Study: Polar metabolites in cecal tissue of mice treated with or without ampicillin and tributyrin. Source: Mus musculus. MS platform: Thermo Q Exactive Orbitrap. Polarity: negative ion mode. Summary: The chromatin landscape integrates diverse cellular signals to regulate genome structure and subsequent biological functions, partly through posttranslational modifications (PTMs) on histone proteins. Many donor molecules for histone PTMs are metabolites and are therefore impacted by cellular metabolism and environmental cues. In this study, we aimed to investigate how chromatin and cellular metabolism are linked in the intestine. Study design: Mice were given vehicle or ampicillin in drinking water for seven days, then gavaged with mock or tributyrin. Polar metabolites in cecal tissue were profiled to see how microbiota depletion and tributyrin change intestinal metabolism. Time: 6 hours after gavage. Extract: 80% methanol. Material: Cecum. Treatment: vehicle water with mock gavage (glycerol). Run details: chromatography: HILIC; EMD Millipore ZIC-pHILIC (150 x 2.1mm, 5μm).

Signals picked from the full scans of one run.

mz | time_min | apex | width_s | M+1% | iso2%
511.274 | 2.13 | 3.7e5 | 11 | 33 | -
757.536 | 2.13 | 3.5e5 | 5 | 40 | -
565.248 | 2.13 | 3.4e5 | 11 | - | -
753.505 | 2.13 | 3.3e5 | 7 | - | -
792.488 | 2.13 | 3.0e5 | 22 | - | -
543.321 | 2.13 | 3.0e5 | 9 | - | -
524.233 | 2.13 | 2.8e5 | 7 | - | -
587.347 | 2.13 | 2.7e5 | 9 | - | -
537.325 | 2.13 | 2.7e5 | 9 | - | -
702.486 | 2.13 | 2.7e5 | 9 | - | -
787.549 | 2.13 | 2.6e5 | 5 | - | -
461.364 | 2.13 | 2.5e5 | 12 | - | -
671.144 | 2.13 | 2.5e5 | 14 | - | -
571.351 | 2.13 | 2.4e5 | 7 | - | -
513.289 | 2.13 | 2.4e5 | 12 | - | -
460.310 | 2.13 | 2.2e5 | 7 | - | -
668.395 | 2.13 | 2.2e5 | 7 | - | -
541.374 | 2.13 | 1.9e5 | 9 | - | -
485.348 | 2.13 | 1.8e5 | 12 | - | -
573.332 | 2.13 | 1.5e5 | 9 | - | -
557.337 | 2.13 | 1.5e5 | 7 | - | -
417.286 | 2.15 | 3.8e5 | 14 | 27 | -
255.106 | 2.15 | 3.3e5 | 9 | - | -
251.096 | 2.15 | 2.9e5 | 7 | - | -
325.238 | 2.15 | 2.8e5 | 12 | - | -
356.262 | 2.15 | 2.6e5 | 7 | - | -
281.143 | 2.15 | 2.6e5 | 10 | - | -
157.123 | 2.15 | 1.9e5 | 18 | - | -
355.264 | 2.15 | 1.9e5 | 9 | - | -
91.022 | 2.15 | 1.8e5 | 18 | - | -
297.280 | 2.15 | 1.7e5 | 16 | - | -
117.929 | 2.15 | 1.7e5 | 9 | - | -
337.311 | 2.15 | 1.6e5 | 11 | - | -
205.160 | 2.15 | 1.6e5 | 16 | - | -
373.296 | 2.15 | 1.5e5 | 9 | - | -
249.153 | 2.15 | 1.5e5 | 9 | - | -
242.176 | 2.15 | 1.4e5 | 16 | - | -
255.364 | 2.15 | 1.2e5 | 16 | - | -
423.275 | 2.15 | 1.2e5 | 9 | - | -
333.280 | 2.15 | 1.2e5 | 11 | - | -
367.358 | 2.15 | 1.1e5 | 12 | - | -
393.241 | 2.15 | 9.6e4 | 9 | - | -
406.263 | 2.15 | 8.6e4 | 7 | - | -
351.186 | 2.15 | 6.4e4 | 7 | - | -
685.539 | 2.15 | 4.5e5 | 9 | - | -
770.570 | 2.15 | 4.2e5 | 12 | - | -
530.325 | 2.15 | 4.1e5 | 7 | - | -
559.473 | 2.15 | 3.9e5 | 10 | - | -
780.555 | 2.15 | 3.8e5 | 16 | - | -
520.341 | 2.15 | 3.7e5 | 7 | - | -
616.399 | 2.15 | 3.6e5 | 11 | - | -
572.373 | 2.15 | 3.6e5 | 9 | - | -
627.153 | 2.15 | 3.6e5 | 12 | - | -
557.458 | 2.15 | 3.5e5 | 9 | - | -
475.343 | 2.15 | 3.5e5 | 9 | - | -
520.305 | 2.15 | 3.4e5 | 9 | - | -
686.543 | 2.15 | 3.2e5 | 7 | - | -
471.333 | 2.15 | 3.2e5 | 9 | - | -
703.490 | 2.15 | 3.0e5 | 9 | - | -
669.605 | 2.15 | 3.0e5 | 9 | - | -
663.555 | 2.15 | 3.0e5 | 9 | - | -
499.309 | 2.15 | 2.7e5 | 9 | - | -
558.320 | 2.15 | 2.7e5 | 7 | - | -
601.412 | 2.15 | 2.6e5 | 10 | - | -
449.221 | 2.15 | 2.5e5 | 12 | - | -
485.267 | 2.15 | 2.4e5 | 9 | - | -
834.566 | 2.15 | 2.2e5 | 12 | - | -
612.394 | 2.15 | 2.1e5 | 9 | - | -
590.347 | 2.15 | 1.9e5 | 11 | - | -
498.236 | 2.15 | 1.7e5 | 9 | - | -
570.320 | 2.15 | 1.5e5 | 7 | - | -
731.487 | 2.15 | 1.4e5 | 14 | - | -
236.096 | 2.18 | 4.9e5 | 7 | - | -
401.291 | 2.18 | 4.4e5 | 12 | - | -
390.286 | 2.18 | 4.4e5 | 14 | 32 | -
171.103 | 2.18 | 4.0e5 | 14 | - | -
354.247 | 2.18 | 3.8e5 | 9 | - | -
419.301 | 2.18 | 3.7e5 | 14 | - | -
431.338 | 2.18 | 2.6e5 | 14 | - | -
413.197 | 2.18 | 2.6e5 | 10 | - | -
343.228 | 2.18 | 2.5e5 | 9 | - | -
357.301 | 2.18 | 2.4e5 | 12 | - | -
59.014 | 2.18 | 2.3e5 | 5 | - | -
91.030 | 2.18 | 2.0e5 | 19 | - | -
344.153 | 2.18 | 1.9e5 | 7 | - | -
371.280 | 2.18 | 1.8e5 | 10 | - | -
295.264 | 2.18 | 1.8e5 | 12 | - | -
321.243 | 2.18 | 1.7e5 | 12 | - | -
285.244 | 2.18 | 1.6e5 | 7 | - | -
67.176 | 2.18 | 1.2e5 | 12 | - | -
283.108 | 2.18 | 1.2e5 | 7 | - | -
71.014 | 2.18 | 1.1e5 | 68 | - | -
325.275 | 2.18 | 1.1e5 | 9 | - | -
560.335 | 2.18 | 4.6e5 | 12 | - | -
538.351 | 2.18 | 4.6e5 | 7 | 52 | -
768.495 | 2.18 | 4.5e5 | 11 | - | -
588.368 | 2.18 | 4.1e5 | 9 | - | -
669.437 | 2.18 | 4.1e5 | 9 | - | -
635.525 | 2.18 | 4.0e5 | 12 | 63 | -
546.320 | 2.18 | 3.9e5 | 7 | - | -
532.305 | 2.18 | 3.8e5 | 11 | - | -
502.294 | 2.18 | 3.6e5 | 7 | - | -
522.320 | 2.18 | 3.2e5 | 10 | - | -
756.555 | 2.18 | 3.0e5 | 32 | - | -
516.310 | 2.18 | 2.7e5 | 12 | - | -
561.489 | 2.18 | 2.6e5 | 9 | - | -
503.301 | 2.18 | 2.6e5 | 12 | - | -
627.557 | 2.18 | 2.4e5 | 10 | - | -
518.289 | 2.18 | 2.3e5 | 9 | - | -
448.337 | 2.18 | 2.3e5 | 16 | - | -
443.302 | 2.18 | 2.0e5 | 9 | - | -
628.469 | 2.18 | 1.9e5 | 9 | - | -
784.549 | 2.18 | 1.5e5 | 21 | - | -
267.233 | 2.21 | 4.6e5 | 14 | - | -
240.058 | 2.21 | 4.5e5 | 12 | - | -
241.057 | 2.21 | 3.5e5 | 14 | - | -
415.270 | 2.21 | 3.2e5 | 12 | - | -
91.040 | 2.21 | 2.3e5 | 14 | - | -
277.144 | 2.21 | 2.0e5 | 9 | - | -
313.238 | 2.21 | 1.7e5 | 10 | - | -
323.259 | 2.21 | 1.3e5 | 14 | - | -
369.265 | 2.21 | 1.1e5 | 9 | - | -
61.997 | 2.21 | 1.1e5 | 11 | - | -
320.231 | 2.21 | 1.0e5 | 11 | - | -
299.223 | 2.21 | 9.9e4 | 9 | - | -
211.134 | 2.21 | 9.0e4 | 14 | - | -
300.200 | 2.21 | 8.2e4 | 7 | - | -
76.659 | 2.21 | 6.6e4 | 14 | - | -
808.550 | 2.21 | 3.6e5 | 16 | - | -
813.585 | 2.21 | 3.6e5 | 21 | - | -
874.559 | 2.21 | 3.0e5 | 18 | - | -
479.374 | 2.21 | 2.3e5 | 12 | - | -
808.589 | 2.21 | 2.1e5 | 18 | - | -
470.335 | 2.21 | 2.1e5 | 7 | - | -
294.216 | 2.24 | 2.6e5 | 18 | - | -
235.170 | 2.24 | 1.9e5 | 9 | - | -
221.155 | 2.24 | 1.2e5 | 14 | - | -
187.098 | 2.24 | 1.1e5 | 14 | - | -
317.212 | 2.24 | 9.4e4 | 12 | - | -
361.260 | 2.24 | 8.8e4 | 11 | - | -
114.936 | 2.24 | 6.9e4 | 7 | - | -
375.036 | 2.24 | 5.8e4 | 7 | - | -
599.526 | 2.24 | 3.9e5 | 11 | 47 | -
692.467 | 2.24 | 3.8e5 | 12 | 58 | -
494.289 | 2.24 | 2.6e5 | 7 | - | -
449.150 | 2.24 | 2.5e5 | 7 | - | -
872.599 | 2.24 | 2.3e5 | 28 | - | -
734.478 | 2.24 | 2.1e5 | 11 | - | -
505.317 | 2.24 | 1.7e5 | 11 | - | -
449.327 | 2.24 | 1.5e5 | 12 | - | -
866.591 | 2.24 | 1.4e5 | 5 | - | -
730.481 | 2.24 | 1.1e5 | 11 | - | -
319.228 | 2.27 | 3.3e5 | 14 | - | -
251.202 | 2.27 | 2.5e5 | 12 | - | -
431.265 | 2.27 | 1.9e5 | 14 | - | -
233.155 | 2.27 | 1.9e5 | 19 | - | -
224.028 | 2.27 | 1.1e5 | 11 | - | -
249.186 | 2.27 | 9.5e4 | 9 | - | -
258.241 | 2.27 | 8.6e4 | 5 | - | -
197.118 | 2.27 | 8.0e4 | 12 | - | -
286.185 | 2.27 | 7.2e4 | 7 | - | -
671.466 | 2.27 | 4.3e5 | 38 | - | -
780.519 | 2.27 | 4.1e5 | 12 | 59 | -
672.497 | 2.27 | 3.6e5 | 12 | - | -
567.300 | 2.27 | 2.9e5 | 21 | 46 | -
493.354 | 2.27 | 2.4e5 | 14 | - | -
809.554 | 2.27 | 1.5e5 | 9 | - | -
838.526 | 2.27 | 1.4e5 | 7 | - | -
625.505 | 2.27 | 1.4e5 | 7 | - | -
688.492 | 2.27 | 1.1e5 | 14 | - | -
784.585 | 2.27 | 9.9e4 | 18 | - | -
239.202 | 2.30 | 1.2e5 | 9 | - | -
267.197 | 2.30 | 7.1e4 | 20 | - | -
339.254 | 2.30 | 6.8e4 | 14 | - | -
857.608 | 2.30 | 4.7e5 | 14 | 27 | -
786.566 | 2.30 | 4.2e5 | 23 | - | -
483.311 | 2.30 | 4.1e5 | 20 | - | -
491.338 | 2.30 | 2.5e5 | 23 | - | -
778.503 | 2.30 | 2.5e5 | 12 | - | -
754.505 | 2.30 | 2.5e5 | 18 | 53 | -
816.612 | 2.30 | 1.9e5 | 21 | - | -
670.482 | 2.30 | 1.8e5 | 9 | - | -
557.288 | 2.30 | 1.7e5 | 14 | - | -
781.558 | 2.30 | 1.2e5 | 14 | - | -
503.266 | 2.30 | 1.2e5 | 14 | - | -
225.186 | 2.33 | 2.3e5 | 12 | - | -
213.186 | 2.33 | 1.6e5 | 11 | - | -
223.170 | 2.33 | 1.3e5 | 9 | - | -
269.139 | 2.33 | 1.2e5 | 9 | - | -
243.196 | 2.33 | 7.4e4 | 7 | - | -
97.030 | 2.33 | 4.8e4 | 31 | - | -
103.040 | 2.33 | 4.4e4 | 22 | - | -
697.480 | 2.33 | 4.0e5 | 27 | 63 | -
848.545 | 2.33 | 3.8e5 | 18 | 46 | -
672.470 | 2.33 | 1.9e5 | 34 | - | -
495.370 | 2.33 | 1.5e5 | 12 | - | -
757.559 | 2.33 | 1.5e5 | 20 | - | -
756.518 | 2.33 | 1.4e5 | 11 | - | -
567.264 | 2.33 | 1.3e5 | 20 | - | -
529.448 | 2.33 | 9.5e4 | 7 | - | -
